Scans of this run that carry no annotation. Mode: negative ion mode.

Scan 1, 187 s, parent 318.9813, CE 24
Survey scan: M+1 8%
59.0125 <0.11>, 116.9274 <0.13>, 118.9915 <0.35>,
141.0179 <0.06>, 168.9890 <1.00>, 318.9810 <0.37>

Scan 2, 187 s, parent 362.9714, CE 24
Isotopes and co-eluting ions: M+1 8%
54.9074 <0.10>, 68.8791 <0.12>, 118.9915 <0.22>,
167.0056 <0.11>, 168.9892 <1.00>, 318.9789 <0.73>,
331.9533 <0.12>

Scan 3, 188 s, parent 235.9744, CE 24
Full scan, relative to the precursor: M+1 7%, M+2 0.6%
59.0126 <1.00>, 60.0159 <0.02>, 190.9873 <0.01>,
191.9837 <0.07>, 207.9530 <0.03>, 208.9518 <0.02>,
209.9492 <0.02>, 235.9731 <0.03>

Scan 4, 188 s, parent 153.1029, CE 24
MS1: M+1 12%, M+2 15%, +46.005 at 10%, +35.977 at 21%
59.0125 <0.68>, 65.9973 <0.75>, 78.9581 <0.27>,
81.0445 <1.00>, 95.0602 <0.93>, 120.8958 <0.40>,
150.8144 <0.27>, 153.1025 <0.70>

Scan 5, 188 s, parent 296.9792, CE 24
130.9917 <0.42>, 138.9590 <0.26>, 180.9359 <0.24>,
180.9892 <0.63>, 230.9865 <1.00>, 296.9810 <0.62>

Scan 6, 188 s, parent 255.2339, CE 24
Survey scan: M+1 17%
253.2174 <0.02>, 255.2335 <1.00>

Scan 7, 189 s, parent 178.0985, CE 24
50.9669 <0.02>, 51.0412 <0.02>, 59.0125 <1.00>,
71.0125 <0.05>, 78.9578 <0.02>, 89.9246 <0.11>,
90.9225 <0.07>, 90.9321 <0.12>, 91.9200 <0.11>,
92.9279 <0.12>, 96.9686 <0.16>, 102.9327 <0.04>,
106.9271 <0.02>, 120.0558 <0.09>, 133.9403 <0.03>,
144.9399 <0.03>, 149.0711 <0.03>, 175.9517 <0.04>,
178.0982 <0.19>

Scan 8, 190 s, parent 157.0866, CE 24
52.9957 <0.06>, 59.0126 <0.43>, 99.9249 <0.20>,
100.9327 <0.37>, 113.0963 <0.15>, 113.9252 <0.30>,
114.9330 <0.11>, 115.9197 <1.00>, 116.9275 <0.21>,
130.0403 <0.11>, 151.0643 <0.08>, 155.1071 <0.09>,
157.0864 <0.76>

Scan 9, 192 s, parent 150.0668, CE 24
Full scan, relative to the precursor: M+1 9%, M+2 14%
65.0132 <0.66>, 65.9972 <1.00>, 82.9835 <0.19>,
92.0243 <0.44>, 92.0735 <0.27>, 105.0695 <0.31>,
108.0191 <0.21>, 108.0440 <0.21>, 109.0394 <0.45>,
118.8989 <0.54>, 119.8980 <0.21>, 124.0385 <0.20>,
136.0150 <0.19>

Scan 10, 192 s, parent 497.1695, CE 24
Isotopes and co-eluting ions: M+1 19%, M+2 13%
95.9432 <0.24>, 103.0030 <0.25>, 119.9782 <0.30>,
142.9313 <0.27>, 306.7934 <0.28>, 497.1694 <1.00>

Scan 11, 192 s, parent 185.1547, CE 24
59.0123 <0.19>, 120.9819 <0.12>, 141.0913 <0.18>,
159.0144 <0.18>, 185.1547 <1.00>

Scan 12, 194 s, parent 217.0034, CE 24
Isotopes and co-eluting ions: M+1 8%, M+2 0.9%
50.8966 <0.02>, 59.0125 <1.00>, 60.0159 <0.03>,
63.9966 <0.02>, 78.9579 <0.03>, 91.0904 <0.02>,
96.9681 <0.02>, 116.9276 <0.02>, 139.0245 <0.02>,
146.1031 <0.02>, 174.9921 <0.55>, 175.9957 <0.04>,
182.8607 <0.03>, 199.8517 <0.03>, 210.0098 <0.02>,
215.0103 <0.03>, 217.0030 <0.58>

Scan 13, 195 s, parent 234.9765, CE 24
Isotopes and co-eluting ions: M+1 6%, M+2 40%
59.0125 <1.00>, 60.0159 <0.01>, 175.9632 <0.01>,
190.9861 <0.01>, 191.9834 <0.08>, 207.9518 <0.04>,
208.9507 <0.02>, 234.9775 <0.03>

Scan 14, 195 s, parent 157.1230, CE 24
51.9602 <0.02>, 55.9661 <0.03>, 57.0330 <0.03>,
59.0125 <0.19>, 89.0232 <0.04>, 96.9682 <0.03>,
97.0645 <0.05>, 99.9244 <0.06>, 100.0033 <0.03>,
100.9325 <0.12>, 113.0965 <0.05>, 113.9252 <0.12>,
114.9329 <0.04>, 114.9481 <0.04>, 115.9198 <0.37>,
116.9276 <0.10>, 130.0404 <0.04>, 157.1228 <1.00>

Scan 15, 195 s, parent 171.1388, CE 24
51.0190 <0.06>, 59.0124 <0.10>, 78.9586 <0.08>,
89.0230 <0.13>, 92.0744 <0.11>, 127.1119 <0.32>,
153.0918 <0.11>, 171.1386 <1.00>

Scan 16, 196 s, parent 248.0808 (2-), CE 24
63.6803 <0.05>, 72.5989 <0.06>, 115.8928 <0.07>,
248.0805 <1.00>, 356.6349 <0.07>

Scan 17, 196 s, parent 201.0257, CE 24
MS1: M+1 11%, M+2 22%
59.0126 <1.00>, 116.9274 <0.13>, 120.0295 <0.05>,
155.9020 <0.05>, 157.0356 <0.07>, 159.0139 <0.07>,
159.8935 <0.05>, 174.9904 <0.05>, 199.1334 <0.12>,
199.1702 <0.33>, 201.0255 <0.25>

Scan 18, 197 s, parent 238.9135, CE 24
59.0125 <1.00>, 60.0158 <0.05>, 61.0167 <0.02>,
61.9869 <0.04>, 112.8955 <0.02>, 116.9274 <0.14>,
142.9244 <0.04>, 194.9055 <0.23>, 195.9051 <0.04>,
197.2528 <0.02>, 209.9467 <0.03>, 220.9017 <0.03>,
238.9131 <0.10>

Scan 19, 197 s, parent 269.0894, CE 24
59.0127 <1.00>, 81.0257 <0.17>, 144.9575 <0.19>,
146.9034 <0.21>, 215.0623 <0.21>, 225.1870 <0.24>

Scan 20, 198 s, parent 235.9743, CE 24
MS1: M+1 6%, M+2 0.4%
59.0125 <1.00>, 60.0160 <0.02>, 175.9631 <0.01>,
190.9869 <0.02>, 191.9837 <0.08>, 207.9522 <0.03>,
208.9512 <0.01>, 209.9483 <0.01>, 235.9755 <0.02>

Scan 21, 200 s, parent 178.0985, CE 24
59.0125 <1.00>, 65.0131 <0.04>, 68.9936 <0.02>,
71.0124 <0.03>, 73.8953 <0.02>, 78.9578 <0.03>,
89.9244 <0.10>, 90.9222 <0.07>, 90.9323 <0.10>,
91.9199 <0.07>, 92.9279 <0.11>, 96.9683 <0.10>,
120.0560 <0.11>, 132.9437 <0.03>, 132.9590 <0.03>,
133.9768 <0.03>, 149.8658 <0.03>, 154.1670 <0.02>,
163.9459 <0.02>, 178.0984 <0.17>

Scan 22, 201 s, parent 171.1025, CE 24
57.0333 <0.07>, 89.0230 <0.20>, 127.1120 <0.29>,
169.0862 <0.15>, 171.1024 <1.00>

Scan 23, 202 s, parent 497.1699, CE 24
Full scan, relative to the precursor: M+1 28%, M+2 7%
69.0719 <0.20>, 105.1233 <0.19>, 106.9182 <0.21>,
171.9833 <0.28>, 393.9583 <0.22>, 409.9463 <0.25>,
497.1685 <1.00>

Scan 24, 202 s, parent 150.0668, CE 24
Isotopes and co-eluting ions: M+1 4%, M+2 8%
65.0131 <0.96>, 65.0163 <0.18>, 65.9972 <1.00>,
80.0493 <0.39>, 90.9224 <0.25>, 92.0245 <0.44>,
105.0702 <0.28>, 118.8988 <0.61>, 136.0157 <0.62>,
150.0666 <0.46>

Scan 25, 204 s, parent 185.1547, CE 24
52.9343 <0.08>, 59.0125 <0.10>, 140.8981 <0.09>,
156.8946 <0.13>, 183.0645 <0.09>, 185.1545 <1.00>

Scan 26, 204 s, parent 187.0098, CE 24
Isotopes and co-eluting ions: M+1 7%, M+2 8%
52.9259 <0.10>, 59.0124 <0.39>, 159.0142 <1.00>,
160.0158 <0.26>, 185.1184 <0.53>, 185.1547 <0.57>,
187.0102 <0.20>

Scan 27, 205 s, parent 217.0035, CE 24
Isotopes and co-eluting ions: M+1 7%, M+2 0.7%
59.0125 <1.00>, 63.9437 <0.02>, 84.9315 <0.02>,
92.0747 <0.02>, 98.0392 <0.02>, 174.9921 <0.59>,
194.1628 <0.03>, 199.8506 <0.05>, 207.7565 <0.02>,
215.0100 <0.05>, 217.0031 <0.59>

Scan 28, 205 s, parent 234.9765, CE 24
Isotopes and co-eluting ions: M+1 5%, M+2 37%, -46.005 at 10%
59.0125 <1.00>, 60.0157 <0.01>, 174.9546 <0.01>,
175.9625 <0.02>, 190.9867 <0.01>, 191.9834 <0.09>,
207.9525 <0.04>, 208.9503 <0.02>, 234.9764 <0.03>

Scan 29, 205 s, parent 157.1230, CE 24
59.0124 <0.13>, 70.9676 <0.03>, 71.9735 <0.03>,
78.9391 <0.03>, 98.9380 <0.05>, 99.9248 <0.07>,
100.9323 <0.16>, 111.0804 <0.04>, 113.0963 <0.06>,
113.9250 <0.09>, 114.9331 <0.04>, 115.9196 <0.44>,
116.9275 <0.10>, 130.0404 <0.04>, 155.1071 <0.04>,
157.1228 <1.00>

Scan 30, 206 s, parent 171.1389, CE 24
59.0125 <0.07>, 62.0709 <0.07>, 83.0235 <0.10>,
89.0233 <0.20>, 127.1119 <0.33>, 171.1384 <1.00>

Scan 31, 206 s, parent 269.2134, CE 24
59.0126 <0.79>, 106.0058 <0.13>, 181.7974 <0.12>,
269.2157 <1.00>

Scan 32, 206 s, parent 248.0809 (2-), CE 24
54.2140 <0.03>, 54.3026 <0.04>, 57.8377 <0.03>,
61.7328 <0.04>, 78.0252 <0.04>, 109.2208 <0.04>,
117.3303 <0.05>, 153.0004 <0.05>, 184.0015 <0.09>,
190.5053 <0.05>, 198.9213 <0.04>, 200.1958 <0.05>,
248.0806 <1.00>, 431.2622 <0.05>

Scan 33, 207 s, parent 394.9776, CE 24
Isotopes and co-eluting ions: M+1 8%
57.3786 <0.40>, 61.1371 <0.40>, 100.1143 <0.47>,
120.3020 <0.52>, 166.6806 <0.46>, 179.3143 <0.50>,
321.6849 <0.59>, 330.9818 <1.00>

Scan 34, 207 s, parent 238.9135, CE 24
59.0125 <1.00>, 60.0158 <0.06>, 61.0167 <0.03>,
61.9869 <0.06>, 68.9067 <0.02>, 106.9982 <0.03>,
116.9276 <0.19>, 142.9242 <0.05>, 194.9052 <0.23>,
195.9048 <0.05>, 196.2035 <0.03>, 220.9028 <0.06>,
223.0281 <0.04>, 238.9137 <0.10>

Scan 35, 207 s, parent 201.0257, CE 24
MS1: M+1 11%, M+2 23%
59.0126 <1.00>, 116.9274 <0.21>, 119.1422 <0.05>,
155.8361 <0.05>, 157.0349 <0.09>, 158.8922 <0.06>,
159.0146 <0.05>, 159.8934 <0.09>, 164.9510 <0.04>,
199.1342 <0.11>, 199.1704 <0.43>, 201.0255 <0.23>

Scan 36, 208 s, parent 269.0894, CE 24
51.9681 <0.11>, 53.0697 <0.11>, 57.9399 <0.15>,
59.0126 <1.00>, 267.2335 <0.32>

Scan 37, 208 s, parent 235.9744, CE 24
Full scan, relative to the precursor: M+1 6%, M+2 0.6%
59.0126 <1.00>, 60.0159 <0.03>, 190.9865 <0.01>,
191.9834 <0.07>, 207.9526 <0.03>, 208.9514 <0.02>,
209.9472 <0.01>, 235.9741 <0.02>

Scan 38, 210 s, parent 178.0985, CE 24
59.0126 <1.00>, 60.0158 <0.03>, 71.0125 <0.04>,
78.9576 <0.03>, 89.9245 <0.13>, 90.9223 <0.06>,
90.9325 <0.11>, 91.9200 <0.11>, 91.9300 <0.04>,
92.9278 <0.13>, 96.9684 <0.10>, 104.9272 <0.02>,
106.9273 <0.03>, 120.0556 <0.03>, 130.9635 <0.03>,
132.9436 <0.03>, 133.9771 <0.03>, 151.9521 <0.03>,
175.9522 <0.03>, 178.0986 <0.12>

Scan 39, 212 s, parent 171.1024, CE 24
57.0332 <0.12>, 70.9021 <0.11>, 71.0487 <0.12>,
89.0234 <0.17>, 97.9188 <0.10>, 118.8758 <0.13>,
127.1118 <0.43>, 168.9891 <0.15>, 169.0862 <0.13>,
171.1022 <1.00>

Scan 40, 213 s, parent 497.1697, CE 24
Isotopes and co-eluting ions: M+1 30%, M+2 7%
59.0796 <0.10>, 171.9827 <0.21>, 233.2320 <0.13>,
497.1680 <1.00>

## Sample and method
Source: Homo sapiens
Mass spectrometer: Thermo Q Exactive Orbitrap
Strain: mobilized peripheral blood CD34+ cells
Material: cultured cells
This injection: chromatography: Reversed phase; ACQUITY UPLC HSS T3 (150 x 2.1mm,1.8um); group: mPB-CD34+
Data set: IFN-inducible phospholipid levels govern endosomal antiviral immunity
